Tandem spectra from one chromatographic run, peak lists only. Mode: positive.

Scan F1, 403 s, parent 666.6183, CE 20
(610.4013,1000)
(554.3384,998)
(553.3354,650)
(498.2757,389)
(497.2726,340)
(59.0501,303)
(609.3970,285)
(117.0913,205)
(496.2684,134)
(552.3328,128)
(175.1326,109)
(311.2935,62)
(233.1748,62)
(115.0758,45)
(57.0345,41)
(89.0602,38)
(608.3925,31)
(115.0870,30)
(133.0862,30)
(87.0449,28)
(101.0967,26)
(118.0951,23)

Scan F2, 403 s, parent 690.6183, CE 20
(59.0501,1000)
(117.0914,566)
(184.0733,343)
(175.1327,309)
(233.1754,252)
(115.0758,204)
(57.0345,172)
(171.1380,156)
(87.0447,153)
(108.0863,141)
(133.0859,118)
(394.3488,114)
(575.5035,112)
(99.0810,108)
(433.0867,97)
(101.0968,83)
(73.0294,77)
(137.1063,76)
(540.9089,71)
(157.1215,68)
(363.0228,63)
(602.2695,58)

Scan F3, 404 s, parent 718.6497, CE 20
(59.0501,1000)
(577.5192,971)
(117.0914,479)
(175.1333,405)
(184.0737,387)
(233.1750,253)
(115.0756,224)
(57.0344,170)
(99.0812,134)
(101.0965,112)
(87.0447,100)
(157.1223,90)
(108.0860,90)
(291.2165,88)
(166.1279,65)
(137.1071,50)
(118.0947,48)
(195.1484,47)
(185.0769,42)
(349.2571,41)
(234.1773,39)
(81.0705,38)

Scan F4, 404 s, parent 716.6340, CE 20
(59.0501,1000)
(117.0913,522)
(233.1754,311)
(101.0603,306)
(175.1331,300)
(115.0756,167)
(57.0344,140)
(575.5056,139)
(87.0448,124)
(133.0861,83)
(99.0811,82)
(184.0738,81)
(291.2170,80)
(101.0967,79)
(157.1228,63)
(177.1120,55)
(108.0860,54)
(89.0605,46)
(166.1278,38)
(195.1483,34)
(349.2615,33)
(137.1068,33)

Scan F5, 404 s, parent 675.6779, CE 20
(59.0501,1000)
(117.0913,581)
(175.1332,345)
(233.1746,254)
(115.0756,166)
(57.0344,164)
(101.0965,109)
(87.0447,89)
(108.0863,65)
(60.0533,61)
(195.1480,54)
(173.1175,54)
(312.2641,52)
(146.0933,49)
(177.1126,48)
(115.0874,44)
(137.1066,43)
(619.3959,43)
(118.0946,43)
(234.1792,42)
(157.1226,42)
(563.3262,41)

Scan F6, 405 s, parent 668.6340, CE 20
(59.0501,1000)
(668.6273,632)
(283.2638,435)
(117.0915,399)
(311.2957,366)
(199.1333,346)
(175.1332,345)
(215.1277,282)
(115.0759,249)
(87.0448,197)
(233.1754,188)
(612.4128,134)
(89.0607,126)
(556.3439,125)
(381.8268,116)
(596.6362,111)
(514.0826,108)
(108.0864,105)
(498.2823,105)
(57.0345,105)
(133.0862,104)
(555.3371,103)

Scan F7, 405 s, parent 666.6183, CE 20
(554.3386,1000)
(610.4011,925)
(553.3353,646)
(498.2757,366)
(497.2728,344)
(609.3983,285)
(59.0501,148)
(552.3324,127)
(117.0914,111)
(496.2692,94)
(311.2945,76)
(71.0871,73)
(71.0917,57)
(175.1327,57)
(233.1738,34)
(89.0598,25)
(71.0941,25)
(115.0752,21)

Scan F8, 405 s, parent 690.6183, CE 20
(59.0501,1000)
(117.0914,726)
(175.1333,372)
(184.0739,327)
(233.1750,248)
(115.0758,242)
(87.0447,229)
(57.0345,173)
(394.3514,161)
(171.1379,144)
(133.0862,137)
(101.0965,117)
(99.0809,112)
(108.0864,95)
(73.0293,75)
(118.0950,74)
(575.5065,69)
(190.1213,67)
(361.0276,60)
(549.4887,60)
(157.1230,59)
(225.0614,58)

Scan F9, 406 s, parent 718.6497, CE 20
(577.5192,1000)
(59.0501,973)
(117.0914,547)
(184.0735,380)
(175.1333,340)
(233.1751,263)
(57.0344,212)
(115.0758,206)
(87.0448,129)
(99.0809,125)
(101.0967,108)
(108.0863,89)
(166.1276,82)
(157.1225,79)
(291.2170,79)
(133.0863,44)
(349.2596,39)
(176.1374,38)
(137.1073,38)
(60.0536,36)
(185.0769,35)
(407.3015,34)

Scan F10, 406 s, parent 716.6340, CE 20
(59.0501,1000)
(117.0913,569)
(101.0602,372)
(175.1329,352)
(233.1751,338)
(575.5057,217)
(57.0345,171)
(184.0738,161)
(115.0760,157)
(291.2170,105)
(101.0968,96)
(99.0811,93)
(133.0861,89)
(157.1228,85)
(407.3011,71)
(87.0450,66)
(89.0605,65)
(177.1122,62)
(175.1182,60)
(349.2593,55)
(73.0293,54)
(108.0863,52)

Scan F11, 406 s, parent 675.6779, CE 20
(59.0501,1000)
(117.0913,758)
(175.1330,354)
(115.0759,186)
(233.1749,167)
(57.0344,147)
(101.0967,122)
(99.0809,85)
(118.0948,81)
(87.0448,75)
(204.1557,67)
(291.2171,65)
(176.1368,61)
(311.2551,58)
(184.0732,56)
(115.0867,54)
(60.0533,51)
(157.1216,51)
(312.2617,48)
(159.1370,47)
(137.1070,47)
(568.7122,45)

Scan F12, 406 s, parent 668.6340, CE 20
(59.0501,1000)
(117.0914,821)
(668.6243,766)
(612.4069,742)
(555.3417,618)
(283.2634,509)
(556.3424,496)
(311.2940,482)
(175.1327,472)
(611.4046,321)
(233.1736,265)
(199.1327,243)
(215.1273,231)
(57.0344,221)
(115.0758,210)
(87.0447,207)
(499.2779,176)
(108.0862,132)
(440.1961,131)
(369.3027,117)
(71.0500,107)
(166.1281,106)

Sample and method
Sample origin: Homo sapiens
MS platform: Thermo Q Exactive Plus Orbitrap
Sample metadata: material: adipose tissue; clinical group: lean; depot location: Visceral
Study: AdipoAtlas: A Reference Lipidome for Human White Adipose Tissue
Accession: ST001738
